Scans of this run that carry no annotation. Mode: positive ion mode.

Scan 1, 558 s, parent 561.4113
111.0797=14,113.1319=15,123.1157=14,139.1510=17,169.1612=15,184.8857=13,227.1946=21,231.1309=15,269.2499=15,281.2393=14,285.8151=13,301.1356=15,305.1749=16,308.1304=15,319.2348=15,326.8955=13,361.2900=13,396.0187=14,425.8716=15,431.0564=12,472.0300=12,490.7803=14,506.5703=12,508.4244=16,513.3851=15,523.4424=13,529.3992=19,541.4093=13,551.3534=12,556.3546=15,558.4479=15,558.5157=21,559.3992=30,559.5006=26,559.8817=25,561.4075=100

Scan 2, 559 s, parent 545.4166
125.0939=12,137.1395=13,151.1284=12,169.1331=13,173.1249=14,197.1174=12,217.1126=15,226.9584=11,227.2010=12,233.1850=15,238.8993=9,244.1607=19,261.1471=51,262.1472=15,277.1476=19,289.1763=34,291.1573=12,291.2034=13,337.1178=10,353.8066=11,385.7654=12,403.3082=10,408.8404=14,419.4233=10,427.1862=12,448.3854=10,462.3801=13,478.3317=12,478.7405=10,488.5509=12,509.4120=12,526.6457=10,542.6832=13,543.2900=9,543.4246=25,545.4163=100

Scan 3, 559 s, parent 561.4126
131.0760=15,139.1583=19,145.1259=30,159.9664=19,167.0249=17,171.1401=16,196.9974=19,221.1116=20,226.9614=21,240.2409=19,241.2649=18,249.1059=23,255.2491=19,256.9607=16,263.1574=22,269.2649=22,273.2594=16,286.2527=16,287.2761=15,296.8668=16,304.2836=18,309.8432=27,326.1848=15,356.3689=18,367.3618=16,377.2541=22,451.3707=15,522.4842=27,540.4976=29,541.5010=15,558.3503=17,558.5015=18,559.3876=20,559.4538=20,559.5209=24,561.4154=100

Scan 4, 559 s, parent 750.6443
97.0659=24,113.0983=18,127.1524=21,133.0849=18,161.1099=20,227.0542=17,227.0932=18,238.1011=20,255.2320=17,263.2542=17,269.2517=19,270.2542=24,283.2635=100,284.2672=21,291.1606=22,294.2113=18,305.1442=17,315.2944=17,326.1776=19,347.1560=19,391.1842=22,395.9681=18,402.3227=16,491.3068=32,513.3500=19,602.6028=18,605.4561=19,617.4553=16,694.5346=19,704.3978=16,747.4920=23,747.5374=21,748.4933=36,748.5317=36,748.6418=22,750.6416=77

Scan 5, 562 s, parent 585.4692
87.0444=7,112.0793=8,115.1091=6,123.1161=6,137.0927=7,167.1480=7,208.9075=5,211.1692=6,214.1522=7,229.1255=6,233.0299=6,252.2768=8,264.2838=7,265.2736=5,266.1472=8,277.1472=6,284.8180=5,286.3331=6,300.3083=6,302.1731=5,305.1889=8,313.3238=8,333.1070=5,344.7891=5,347.2244=5,364.3877=6,371.0665=6,383.1649=7,397.3504=5,411.3640=10,415.2317=7,565.5520=5,566.5151=5,570.7103=7,583.5378=6,585.4688=100

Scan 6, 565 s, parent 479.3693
90.9735=10,107.9651=15,109.1025=15,133.0818=6,171.1374=11,216.9163=11,226.9583=10,241.1753=6,242.8391=11,242.9228=11,264.9373=12,267.1584=12,283.1700=6,284.8155=12,302.0336=11,336.3188=19,337.2309=9,342.7733=6,355.2745=17,365.8050=12,367.6742=5,382.3292=8,433.3288=11,435.3643=19,435.4100=16,435.8000=9,455.3154=5,456.8820=10,457.3581=6,460.4583=10,461.4290=16,461.4955=10,465.3342=11,476.3727=10,477.3060=12,479.3711=100

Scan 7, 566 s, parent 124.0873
83.0617=10,124.0882=100

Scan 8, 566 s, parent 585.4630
82.9430=10,99.0443=7,124.0821=7,132.9879=8,145.1043=10,165.1801=8,174.0940=8,184.8847=8,190.8930=7,213.1848=9,227.1561=8,264.2647=7,269.2388=7,291.1945=7,299.2555=7,302.1546=8,309.2346=8,311.2585=9,327.1944=8,339.3113=10,353.2272=8,411.3651=100,412.3663=38,413.3683=27,416.7851=8,451.8353=7,469.3223=11,470.3349=8,516.7788=8,520.4005=8,525.0501=7,582.4489=7,583.1015=8,583.4334=15,583.4534=8,583.4651=12

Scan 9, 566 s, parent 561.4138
113.1300=5,140.0673=5,149.1310=6,213.0397=4,233.1788=5,250.2996=6,252.0892=4,255.2236=4,258.8858=5,263.1638=6,263.2638=5,264.1581=5,269.2714=4,282.2776=7,298.2837=5,305.1667=4,306.2867=5,311.8690=5,346.7968=5,372.2896=5,413.3668=4,447.3462=4,453.3155=6,481.8555=5,492.3723=6,507.2516=4,525.4419=4,541.2160=4,542.4145=5,544.5030=4,558.4651=5,558.8765=5,559.3183=4,559.3740=11,559.8685=5,561.4124=100

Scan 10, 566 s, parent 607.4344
101.0686=28,158.9622=25,173.9891=34,215.1486=26,226.9613=46,248.8988=23,253.1382=22,266.1748=31,283.2704=23,285.1136=27,285.8123=25,291.1538=31,307.1860=24,311.1288=22,327.2304=29,389.0913=24,395.3630=20,396.3835=29,400.3871=23,412.3731=26,413.3708=21,414.7867=42,438.1812=22,451.3495=25,469.3276=33,470.3306=27,475.3840=21,556.2056=21,571.4230=25,571.4318=22,590.4886=21,591.3585=25,604.4593=31,605.4468=53,605.5098=21,607.4327=100

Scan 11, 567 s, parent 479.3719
82.9412=8,151.1503=12,185.8889=13,192.0648=15,195.0963=12,199.1573=13,200.1685=16,225.1083=12,226.9554=7,227.2105=16,261.1120=8,284.8053=15,286.2056=9,296.7229=6,313.8522=12,329.3045=14,337.1068=9,342.8653=3,364.9120=11,412.9466=9,421.7920=16,432.7386=16,433.3260=8,442.4110=8,449.3329=12,477.3820=12,479.3713=100

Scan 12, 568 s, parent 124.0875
105.9506=5,124.0872=100

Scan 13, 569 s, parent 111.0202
76.0132=78,97.0090=100,98.0102=100,98.9631=95,108.9529=77

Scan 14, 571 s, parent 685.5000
87.0462=12,151.1208=9,173.1560=13,184.8925=16,199.1683=10,201.1595=12,216.9260=15,239.0834=10,254.2746=12,257.2153=12,265.2672=10,282.2839=9,291.1602=10,345.1967=12,347.2741=9,349.1957=17,357.2058=9,360.2179=10,401.2346=25,405.2262=10,419.2558=13,424.4535=14,475.3704=10,496.2700=9,505.3543=10,531.3499=9,555.3425=11,619.5309=16,631.2734=9,633.5831=11,640.3915=10,653.1011=12,681.4718=10,683.5417=100,683.6226=14,685.5035=58

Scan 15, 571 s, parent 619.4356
133.0840=41,137.1323=44,171.1372=46,190.1217=49,214.1784=57,221.1113=44,233.9989=43,255.2328=51,257.2408=48,263.1603=62,266.2848=35,270.2343=38,281.2428=35,285.0696=51,295.1528=35,305.1299=38,307.2622=46,327.3163=53,337.2342=41,342.7692=35,363.2085=42,365.2572=35,369.3071=38,377.2999=37,391.3370=36,416.9226=39,454.0898=37,455.2216=44,558.0161=39,558.3777=36,575.4121=39,615.8945=35,616.9902=39,617.3951=39,617.4706=100,617.5433=38

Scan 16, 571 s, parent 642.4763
105.0704=27,161.1248=37,177.1127=26,210.1564=30,262.8734=26,270.2441=28,271.2548=27,274.0614=32,277.1803=27,293.2161=27,303.2022=27,310.8444=27,329.1243=38,352.8010=33,363.2388=26,387.2048=30,389.2359=26,403.2477=28,409.2338=31,411.3842=27,427.3376=27,493.2587=26,505.7566=47,509.1017=27,511.2750=27,545.7711=28,574.4885=37,575.4741=29,607.4821=46,625.5773=28,638.6672=36,639.4587=50,639.5135=59,640.4474=41,640.5242=43,642.4764=100

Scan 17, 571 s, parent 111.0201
78.9969=56,99.9601=84,100.0118=75,100.0715=32,106.0117=100

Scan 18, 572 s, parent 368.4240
80.9489=6,132.9875=11,158.9693=19,175.0312=6,175.0496=4,184.8842=17,193.0491=7,203.9205=8,208.9129=9,230.0017=8,245.2235=9,252.8871=10,254.1062=4,264.2704=9,271.8408=13,321.9111=6,324.7923=7,336.7957=7,351.0775=12,366.4106=4,368.4218=100

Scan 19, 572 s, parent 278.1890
90.9789=41,91.0540=42,113.0578=23,127.9625=25,190.0748=16,191.0820=24,205.1060=33,210.8887=27,218.1061=26,230.9735=26,233.1312=48,233.8982=22,234.1415=26,256.8898=18,267.2487=30,273.7912=30,278.1901=100

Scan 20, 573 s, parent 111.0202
98.0062=94,100.0137=100,106.9371=17,109.0229=97,111.0188=96

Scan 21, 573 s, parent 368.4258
184.8903=9,205.1889=7,208.8902=6,221.0433=6,240.0680=9,261.2610=6,277.1074=7,322.8289=5,324.8107=8,326.7554=4,331.7297=12,337.8989=11,341.1663=7,349.2774=6,365.6600=7,368.4269=100

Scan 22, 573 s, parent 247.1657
124.0852=100,145.9339=34,181.9793=25,187.0885=23,188.1069=28,189.1198=31,204.9924=29,206.1411=40

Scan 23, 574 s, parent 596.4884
90.9739=33,125.9513=42,133.1023=30,141.1680=29,152.1220=33,179.1052=30,183.1025=100,199.0616=29,216.9222=29,236.2393=30,245.1523=31,255.2169=29,277.1756=35,280.2563=35,290.1909=39,293.1701=35,295.1878=85,308.2925=31,309.2796=35,311.2932=36,315.0151=34,324.3952=43,329.1603=30,342.2982=36,382.3637=32,383.3556=30,392.7973=43,411.3589=49,427.3062=41,543.4606=30,562.4861=37,580.5312=47,593.4461=48,593.5052=38,594.5865=32,596.4859=48

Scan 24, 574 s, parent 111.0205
88.0024=56,93.9903=44,97.0093=77,100.0738=18,100.8689=9,106.0158=49,109.0196=100

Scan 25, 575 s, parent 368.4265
140.0674=11,177.8839=11,180.8685=9,182.8954=9,182.9599=8,184.8957=12,209.1868=3,213.1154=14,213.1618=11,216.9253=19,223.0968=12,230.9986=4,235.9803=6,253.8728=8,255.2175=12,275.8487=4,298.8570=13,303.8679=8,304.0724=8,304.3428=3,334.6807=9,336.1807=12,353.4219=11,365.4367=10,366.1248=12,366.7108=3,368.4248=100

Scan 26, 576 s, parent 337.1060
135.0015=40,137.0674=35,194.8188=5,239.2407=62,281.1334=32,291.9552=34,335.1863=41,337.1078=100

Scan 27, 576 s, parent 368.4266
80.9474=9,82.9467=9,90.9925=7,120.9751=6,148.0092=9,162.9091=8,168.0362=6,184.8868=15,203.0507=8,214.1672=11,226.9526=9,247.0458=7,253.8822=4,281.0534=8,287.0473=2,288.0923=7,314.7195=11,320.8645=5,328.6852=1,329.9550=8,366.3721=5,368.4264=100

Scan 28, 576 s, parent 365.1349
85.1006=30,90.9755=28,111.0821=27,158.9774=23,159.1153=28,169.0505=18,175.1476=25,190.9041=12,213.1676=24,226.2673=17,226.9586=25,243.0935=17,251.9095=24,252.8805=31,253.8854=35,262.8804=29,264.0291=28,264.8081=22,266.2562=16,327.7775=3,332.2339=33,336.1479=22,347.2785=23,363.1958=21,363.2888=15,365.1382=100

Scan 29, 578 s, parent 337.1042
141.1611=18,151.0990=19,184.8873=18,200.8723=22,208.9135=20,335.1860=23,335.2241=21,335.2770=17,337.1064=100

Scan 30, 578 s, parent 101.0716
100.5077=25,101.0720=100,101.1085=27

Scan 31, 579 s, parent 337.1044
97.1128=25,107.0975=27,149.1308=23,151.0939=21,158.9595=15,174.1253=29,208.9075=20,280.1637=12,303.2957=26,312.8524=17,335.2075=19,337.1004=100

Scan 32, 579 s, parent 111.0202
99.5094=35,100.5076=41,108.5170=100,109.5118=39

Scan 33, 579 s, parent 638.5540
99.1134=33,100.1233=41,111.1217=33,132.9854=32,160.9482=32,174.1279=34,179.1611=36,184.8925=48,185.1575=39,219.1293=40,227.2097=29,250.2489=33,255.2335=39,259.1702=33,284.2584=35,313.3156=72,336.9167=39,337.2232=33,341.3133=34,345.2248=31,345.3098=31,385.2262=33,396.3830=33,468.9170=33,503.1179=29,531.3086=29,619.6052=34,621.5296=100,623.5056=33,635.4315=58,635.4910=48,635.5370=33,636.4870=34,636.5013=33,636.5096=30,638.5612=84

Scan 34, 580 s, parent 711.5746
130.0989=7,181.1248=8,185.1332=8,186.1220=8,210.0786=8,221.1261=11,233.1149=7,233.1694=7,259.1286=8,259.8427=8,273.1867=7,283.2638=14,284.2848=8,321.1879=9,331.2013=9,352.8109=7,387.1834=8,394.2249=7,401.2542=9,429.2672=7,465.3122=7,477.3489=7,536.9873=8,546.7607=8,574.4705=8,576.4855=9,616.4570=8,629.4915=8,634.4540=7,647.4994=9,659.5845=7,671.4310=10,707.5742=8,709.5552=23,709.6213=7,711.5721=100

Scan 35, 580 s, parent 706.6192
117.0905=11,145.1041=12,161.1349=11,162.9976=12,164.1468=10,175.1367=10,177.1101=13,180.8815=14,184.0717=11,213.1846=20,251.0861=11,255.2282=35,255.2678=14,256.2273=13,256.9189=14,261.1197=11,269.2450=11,281.2403=21,283.2627=100,284.2634=23,284.8079=11,305.1576=14,340.2270=12,345.2728=11,393.2112=12,425.1172=13,468.8180=11,471.5078=16,670.9600=11,687.5728=17,703.5757=11,704.5099=19,704.5533=13,704.5862=13,704.7557=13,706.6165=62

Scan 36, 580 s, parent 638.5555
98.1027=36,131.0894=36,161.0668=35,163.0001=37,173.0148=37,175.1301=31,199.1680=52,202.1419=31,227.2028=49,233.1749=31,239.1449=35,247.1734=34,255.2726=56,256.2310=39,257.2344=36,262.2484=31,269.2375=35,270.2506=34,293.1869=39,300.8046=39,301.1667=38,301.8951=31,313.3185=31,344.0991=32,371.3618=33,402.8326=33,481.3444=36,553.7181=32,600.3544=56,619.4418=38,635.4602=78,635.4715=56,635.6333=39,636.5181=39,636.5493=36,638.5629=100

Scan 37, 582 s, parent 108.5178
107.9654=100

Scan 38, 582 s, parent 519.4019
80.9553=8,90.9753=4,109.0630=5,110.0972=5,162.1333=5,190.9008=13,207.1757=6,209.0785=4,217.1153=6,225.1111=5,226.9483=6,238.2481=6,243.8530=6,252.2815=5,252.8755=5,255.9226=5,263.1620=55,264.1628=19,264.2664=4,265.1675=13,267.0868=5,290.8234=8,298.9664=6,310.8340=4,331.2521=4,352.8944=4,354.6593=5,355.2736=6,358.8459=5,392.7700=6,397.1315=4,461.7429=5,472.4084=4,474.2617=8,503.4793=8,519.4018=100

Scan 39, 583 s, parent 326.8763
90.9771=76,91.0645=24,104.0115=51,158.9646=100,161.0240=23,171.0853=33,187.8889=25,189.0515=42,190.0190=32,217.0040=42,220.8661=43,226.2519=18,233.2272=31,239.8772=41,245.8688=15,258.0035=46,261.1116=54,261.1487=27,261.8973=27,262.9025=43,267.1517=34,274.2393=4,279.9176=56,280.8987=37,281.9020=31,286.8986=28,325.2158=24,325.3305=31

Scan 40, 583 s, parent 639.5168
101.0705=14,124.1174=13,133.0886=12,141.1657=12,178.9989=13,181.1196=13,199.1683=16,206.8925=13,209.1102=15,227.1273=27,228.1997=12,228.9571=15,247.2141=12,250.2459=11,272.0380=18,280.2503=16,289.1388=16,293.1754=14,306.8200=13,321.3413=16,335.3277=12,336.9423=15,342.2432=13,385.2966=14,412.3849=12,446.0223=13,469.1927=12,472.7260=17,509.3801=15,574.4946=20,577.4360=12,605.4115=13,622.6027=12,636.4575=19,637.5516=14,639.5143=100

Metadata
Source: Homo sapiens
Instrument: maXis
Method: C18 reverse phase, ESI positive, maXis
Material: skin swab
Clinical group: psoriasis
Extract: ethanol-water (1:1)
Data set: Metabolites of psoriasis vs healthy skin Pilot study
Accession: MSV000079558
